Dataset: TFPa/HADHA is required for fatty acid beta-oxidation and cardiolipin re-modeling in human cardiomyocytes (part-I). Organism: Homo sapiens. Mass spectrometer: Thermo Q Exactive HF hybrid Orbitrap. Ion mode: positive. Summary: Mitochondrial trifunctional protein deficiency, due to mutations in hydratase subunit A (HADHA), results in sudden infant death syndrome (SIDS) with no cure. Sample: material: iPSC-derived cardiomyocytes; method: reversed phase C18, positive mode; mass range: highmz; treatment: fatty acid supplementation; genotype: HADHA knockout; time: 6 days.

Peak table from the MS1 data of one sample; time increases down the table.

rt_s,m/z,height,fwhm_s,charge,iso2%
256,1736.979,3.9e4,5,-,-
256,1727.501,4.4e4,2,2,-
256,1730.519,7.6e4,3,1,-
256,1329.733,5.0e4,3,1,-
256,1649.079,3.8e4,2,-,-
257,1784.006,4.0e5,3,1,57
257,1657.044,1.8e5,3,1,37
257,1343.754,1.1e5,3,2,-
257,1735.103,9.3e4,2,1,51
257,1762.529,8.0e4,2,1,-
257,1690.026,7.4e4,3,1,87
257,1773.008,7.3e4,3,2,-
257,1741.507,6.9e4,3,1,-
257,1841.966,6.8e4,3,1,88
257,1332.763,6.6e4,3,2,-
257,1784.509,6.3e4,2,1,-
257,1712.000,5.5e4,4,-,-
257,1733.987,5.4e4,3,-,-
257,1770.498,4.9e4,2,2,-
257,1781.492,4.8e4,3,2,-
257,1796.964,4.8e4,3,-,-
257,1793.959,4.7e4,3,-,-
257,1795.444,3.9e4,5,2,-
257,1839.950,3.8e4,3,-,-
257,1635.049,2.1e5,3,1,51
257,1508.069,1.3e5,2,1,-
257,1527.064,1.2e5,2,-,-
257,1613.069,1.2e5,2,1,64
257,1755.997,9.8e4,2,-,-
257,1303.961,9.5e4,4,1,-
257,1458.054,8.4e4,2,1,50
257,1586.034,8.2e4,3,1,25
257,1551.053,7.8e4,3,-,-
257,1305.466,5.7e4,4,-,-
257,1311.777,5.5e4,3,1,-
257,1563.049,5.3e4,3,1,62
257,1669.049,5.1e4,2,-,-
257,1758.997,5.1e4,3,-,-
257,1340.741,5.1e4,2,2,-
257,1751.535,5.1e4,1,1,-
257,1715.016,4.8e4,10,-,-
257,1800.972,4.6e4,3,-,-
257,1280.265,4.5e4,3,2,-
257,1415.887,4.5e4,2,1,-
257,1696.002,4.5e4,3,-,-
257,1749.495,4.3e4,3,-,-
257,1709.526,4.3e4,4,2,-
257,1696.510,4.2e4,4,1,-
257,1807.965,4.2e4,2,-,-
257,1735.975,4.0e4,4,-,-
257,1750.003,4.2e4,2,-,-
257,1752.029,4.7e4,3,-,-
257,1732.531,3.9e4,5,-,-
257,1402.714,3.8e4,3,-,-
258,1304.463,1.1e5,4,-,-
258,1355.498,4.9e4,4,-,-
258,1794.958,4.1e4,4,-,-
258,1750.501,4.0e4,2,1,-
258,1792.958,3.8e4,3,-,-
258,1743.522,3.9e4,5,-,-
258,1750.519,3.8e4,4,-,-
258,1738.008,7.8e4,4,-,-
258,1760.009,7.4e4,5,1,-
258,1732.019,4.4e4,4,-,-
258,1695.051,4.2e4,2,-,-
258,1355.999,4.1e4,5,-,-
258,1652.008,4.0e4,5,-,-
259,1345.771,4.2e4,3,-,-
259,1356.764,3.9e4,2,2,-
259,1810.030,1.6e5,3,1,-
259,1716.042,1.1e5,5,1,-
259,1702.038,1.1e5,4,1,75
259,1724.024,8.3e4,3,1,67
259,1739.017,7.0e4,4,-,-
259,1683.065,6.9e4,3,-,-
259,1867.981,5.1e4,3,1,83
259,1634.035,4.5e4,1,-,-
259,1796.993,4.1e4,2,1,-
259,1803.994,3.9e4,2,1,-
259,1766.057,4.1e5,3,1,48
259,1788.032,2.2e5,2,1,-
259,1662.065,7.6e4,4,-,-
259,1630.043,4.6e4,5,-,-
259,1733.037,3.9e4,2,-,-
259,1327.273,3.8e4,1,-,-
259,1799.529,4.0e4,2,-,-
259,1747.057,4.9e4,3,-,-
259,1369.775,6.0e4,3,2,-
259,1775.023,5.4e4,4,-,-
259,1776.532,5.0e4,3,-,-
259,1828.003,4.9e4,2,1,-
259,1764.530,4.8e4,4,1,64
259,1788.531,4.7e4,3,-,-
259,1631.046,4.5e4,3,-,-
259,1786.525,4.5e4,4,2,-
259,1802.557,3.9e4,3,2,-
260,1816.061,4.3e5,3,1,-
260,1744.069,4.1e5,3,1,31
260,1836.038,3.8e5,3,1,61
260,1765.042,2.4e5,3,-,-
